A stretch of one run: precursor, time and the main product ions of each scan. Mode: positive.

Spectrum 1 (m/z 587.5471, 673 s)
TALL [over 20%]:
585.4636; 587.5485
MEDIUM [5 to 20%]:
157.1271; 165.0967; 176.0638; 191.0310; 283.2819; 299.0974; 323.0597; 331.2210; 371.7433; 411.3194; 415.2260; 416.2769; 421.2215; 422.2642; 438.2827; 459.4140; 461.3248; 505.3610; 531.4741; 584.9043

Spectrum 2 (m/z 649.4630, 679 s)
TALL [over 20%]:
213.0751; 537.3438; 647.4417; 649.4655
MEDIUM [5 to 20%]:
82.9545; 126.1512; 166.0226; 167.0769; 211.0583; 217.1516; 232.0324; 258.1638; 282.3159; 292.1766; 360.2137; 368.2258; 461.3079; 477.3270; 536.4076; 583.3192; 589.4324; 647.5295

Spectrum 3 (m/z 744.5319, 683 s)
TALL [over 20%]:
166.1350; 688.5144; 742.5371; 744.5332
MEDIUM [5 to 20%]:
99.0928; 175.1445; 200.1258; 216.1389; 251.0933; 264.9042; 296.1889; 309.1671; 326.6959; 399.3292; 442.5329; 480.3013; 567.3646; 568.0845; 578.4362; 593.0080; 613.4985; 687.5048

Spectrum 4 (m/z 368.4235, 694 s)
TALL [over 20%]:
324.3252; 368.4248
MEDIUM [5 to 20%]:
123.1198; 133.0932; 137.1364; 242.7473; 255.2204; 366.4038
SHORT [up to 5%]:
71.9418; 95.0937; 163.0061; 167.1587; 170.1998; 184.1700; 211.9221; 245.0600; 260.1759; 306.2170; 325.3334; 330.3092; 330.6525; 366.3277

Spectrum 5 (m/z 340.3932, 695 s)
TALL [over 20%]:
340.3946
MEDIUM [5 to 20%]:
143.0674; 148.9855; 155.1474; 176.0847; 216.1097; 226.1203; 239.2328; 243.1069; 282.1685; 285.2958; 295.1806; 296.2989; 297.2950; 323.0379; 338.2103

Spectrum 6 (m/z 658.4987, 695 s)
TALL [over 20%]:
226.9491; 656.4853; 658.4993
MEDIUM [5 to 20%]:
81.9491; 153.0968; 158.0202; 168.8903; 225.0764; 244.8487; 305.1365; 332.8542; 341.1595; 371.1693; 405.2099; 405.8944; 433.2322; 434.2466; 476.3972; 529.0200; 546.3694; 549.3304; 655.5118

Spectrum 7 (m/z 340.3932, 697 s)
TALL [over 20%]:
296.2962; 340.3931
MEDIUM [5 to 20%]:
85.1079; 90.9837; 106.1041; 213.1308; 213.2672; 238.8334; 245.0729; 297.3054; 298.1629; 299.1591; 301.1669

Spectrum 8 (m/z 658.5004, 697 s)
TALL [over 20%]:
544.3542; 546.3705; 656.4841; 658.5020
MEDIUM [5 to 20%]:
106.0631; 130.1086; 165.1196; 171.1063; 200.1203; 216.9251; 225.0830; 260.9613; 264.1350; 304.9318; 339.2165; 343.2189; 409.2214; 415.2592; 416.1914; 431.2776; 432.2354; 434.2622

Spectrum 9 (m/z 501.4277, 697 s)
TALL [over 20%]:
106.9575; 137.1389; 153.9169; 184.8875; 184.9064; 185.0102; 234.2204; 252.8731; 265.1665; 269.2542; 283.2382; 309.1813; 318.9106; 341.1340; 373.1317; 399.2315; 456.3129; 457.2730; 459.3711; 479.1609; 498.4402; 501.4278

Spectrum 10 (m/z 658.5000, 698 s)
TALL [over 20%]:
434.2529; 546.3791; 658.5047
MEDIUM [5 to 20%]:
124.0967; 135.0127; 216.9786; 224.0121; 225.0817; 239.0670; 311.2961; 314.2068; 331.1991; 358.1865; 373.2239; 508.9689; 526.4312; 544.3752; 545.8029; 588.5167; 609.9886; 637.4052; 656.4809

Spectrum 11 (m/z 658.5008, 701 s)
TALL [over 20%]:
546.3687; 658.4973
MEDIUM [5 to 20%]:
89.0658; 163.0394; 173.0881; 200.8718; 202.1387; 216.9247; 225.0815; 265.1698; 286.9873; 301.1807; 349.2479; 412.9697; 435.2498; 435.2788; 459.4138; 548.3766; 599.4593; 644.9453; 655.4952; 656.5122

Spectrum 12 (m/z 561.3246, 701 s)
TALL [over 20%]:
515.3188; 559.3755; 559.5067; 561.3190
MEDIUM [5 to 20%]:
87.0533; 114.1012; 124.0901; 158.9632; 169.0558; 174.0098; 200.8634; 285.9881; 310.3068; 346.9707; 371.1607; 411.2426; 461.3886; 500.2881; 501.4270; 502.3934; 558.4883; 558.6158

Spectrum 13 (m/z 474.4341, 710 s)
TALL [over 20%]:
119.0975; 135.0128; 140.1770; 164.1505; 177.1627; 211.8850; 218.9155; 243.1599; 251.0464; 270.9813; 271.0317; 271.1299; 291.1852; 338.8618; 427.3857; 431.3842; 453.1553; 471.3235; 471.4150; 472.3336; 472.4073; 474.4382

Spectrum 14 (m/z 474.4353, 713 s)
TALL [over 20%]:
80.9542; 290.9578; 388.0810; 415.2796; 432.4239; 471.3269; 471.4165; 472.3207; 472.4233; 474.4350
MEDIUM [5 to 20%]:
164.0588; 181.0839; 184.8940; 202.8770; 270.9923; 283.0409; 311.2926; 339.1544; 357.8819; 359.1842; 429.4106; 442.3159

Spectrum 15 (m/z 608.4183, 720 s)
TALL [over 20%]:
347.0850; 608.4168
MEDIUM [5 to 20%]:
59.8989; 87.0552; 107.9734; 169.1592; 172.0832; 213.1454; 246.0011; 247.0935; 271.1008; 328.9744; 330.0858; 336.2739; 346.7930; 386.1918; 435.3354; 443.3868; 538.5915; 605.4068; 606.3867; 606.5225

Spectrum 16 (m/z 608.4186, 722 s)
TALL [over 20%]:
608.4177
MEDIUM [5 to 20%]:
74.0133; 87.0534; 155.0727; 172.0807; 242.9863; 253.8825; 285.1047; 316.1089; 319.9481; 324.3579; 336.2701; 337.2973; 353.9331; 366.2371; 367.3373; 423.2614; 435.3401; 489.3577; 500.9599; 534.3604; 583.4916

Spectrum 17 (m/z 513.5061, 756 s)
TALL [over 20%]:
256.2642; 283.2627; 513.5048
MEDIUM [5 to 20%]:
90.9836; 145.0595; 164.9203; 176.0662; 226.9551; 249.1474; 255.2249; 256.1965; 284.2654; 284.3364; 285.2925; 291.2255; 311.2946; 345.1364; 354.8234; 385.1727; 424.4273; 469.3062; 472.7900

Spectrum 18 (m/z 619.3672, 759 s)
TALL [over 20%]:
226.9576; 259.2025; 371.1637; 617.4224; 619.3624
MEDIUM [5 to 20%]:
158.9737; 207.9536; 229.0562; 242.2925; 276.0384; 282.3193; 287.1691; 291.8739; 296.2198; 317.0000; 431.1248; 449.3924; 483.2860; 531.4324; 570.5322; 575.3631; 616.5485

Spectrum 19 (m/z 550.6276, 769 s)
TALL [over 20%]:
184.8924; 550.6242
MEDIUM [5 to 20%]:
161.0253; 162.0510; 177.1387; 191.0418; 207.1003; 220.9995; 235.1368; 243.2464; 273.2448; 274.1327; 371.1627; 382.2912; 429.7184; 436.2537; 469.3300; 475.2829; 481.2604; 501.3288; 516.4673; 530.3331

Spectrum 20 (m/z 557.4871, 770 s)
TALL [over 20%]:
193.0292; 196.1806; 216.9376; 219.0094; 227.9624; 299.1590; 299.3412; 327.1740; 353.8805; 357.1440; 357.2351; 391.1529; 422.2310; 455.3535; 458.4043; 487.3366; 489.4716; 515.3181; 555.3755; 555.4113; 555.4705; 557.4866

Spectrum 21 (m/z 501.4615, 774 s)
TALL [over 20%]:
98.9249; 120.0082; 124.1234; 135.0059; 158.9686; 161.0305; 164.9538; 174.2198; 184.8916; 200.8664; 226.9518; 231.1007; 248.9532; 277.2355; 281.1448; 301.0775; 371.1802; 399.2306; 401.3066; 457.2757; 499.4439; 501.4602

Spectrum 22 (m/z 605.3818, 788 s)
TALL [over 20%]:
537.3943; 538.3954; 603.4051
MEDIUM [5 to 20%]:
87.0514; 143.0273; 217.1629; 282.3187; 302.1091; 324.2931; 336.2317; 369.2164; 394.0398; 490.4350; 535.4355; 538.1666; 539.3953; 539.4955; 553.3517; 558.3475; 566.5599; 602.5165; 603.5246

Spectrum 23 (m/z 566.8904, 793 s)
TALL [over 20%]:
158.9681; 226.9547
MEDIUM [5 to 20%]:
45.9179; 90.9892; 111.1252; 128.8445; 140.0713; 226.2584; 227.9568; 267.2135; 281.3117; 284.3069; 294.9344; 332.0105; 360.1423; 365.1998; 366.1844; 447.4486; 499.2980; 523.9675; 564.3398; 565.3224

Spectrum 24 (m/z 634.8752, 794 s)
TALL [over 20%]:
226.9538
MEDIUM [5 to 20%]:
87.0515; 90.9840; 125.1396; 138.0670; 158.9699; 166.9022; 171.0674; 184.9887; 191.0062; 194.8911; 224.0331; 227.9548; 242.2927; 320.8697; 378.8210; 434.7898; 466.5354; 496.0513; 573.3517; 631.4173; 632.6717

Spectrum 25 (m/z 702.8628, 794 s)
TALL [over 20%]:
158.9660; 226.9531; 227.9593; 362.9348
MEDIUM [5 to 20%]:
90.9865; 95.0900; 164.0079; 227.0002; 229.0112; 242.9281; 252.8732; 280.9048; 282.3191; 298.8602; 339.2899; 363.9355; 367.8824; 434.8354; 501.8413; 537.3843; 540.4247; 645.3141

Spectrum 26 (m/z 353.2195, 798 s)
TALL [over 20%]:
124.0949; 148.0916; 230.1436; 231.1463
MEDIUM [5 to 20%]:
118.1167; 118.8762; 128.9638; 149.0728; 149.0986; 184.8897; 187.1168; 189.1137; 194.0315; 196.8855; 229.8811; 230.1102; 236.1223; 254.1404; 255.1253; 257.0434; 268.8758; 338.2212

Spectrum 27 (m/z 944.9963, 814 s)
TALL [over 20%]:
54.9718; 101.0831; 126.0437; 172.8656; 214.9305; 248.9041; 253.9390; 254.1481; 266.9136; 270.9165; 289.8631; 295.9106; 303.1255; 304.9174; 315.7373; 556.9529; 648.7207; 766.7252; 798.9991; 806.6704; 837.9752; 925.6841

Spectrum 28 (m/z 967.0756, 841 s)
TALL [over 20%]:
922.0132; 923.0211
MEDIUM [5 to 20%]:
313.9730; 480.5360; 500.7631; 576.7972; 639.7355; 640.0171; 662.2333; 686.8173; 688.6522; 702.8405; 713.7970; 718.0840; 729.6468; 742.2060; 810.7760; 824.1663; 828.1372; 832.7256; 921.0110; 928.1919

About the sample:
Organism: Mus musculus
Instrument: maXis
Preparation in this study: Tissue and swab extracts in ethanol-water (9:1) or methanol-water (1:1) with sulfa drug internal standards; reverse phase C18 LC-MS, ESI positive, maXis impact HD QTOF.
Study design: Metabolomes of organs from germ-free and specific pathogen free female mice were profiled to see how the microbiota shapes the chemistry of many body sites. Tissues were extracted with ethanol-water or methanol-water, with blanks and pooled mixes included.
Genotype: specific pathogen free
Health: healthy
Sex: female
Method: extraction methanol-water (1:1); C18 positive ESI
Extract: methanol-water (1:1)
Dataset: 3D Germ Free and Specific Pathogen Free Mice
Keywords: mouse
Accession: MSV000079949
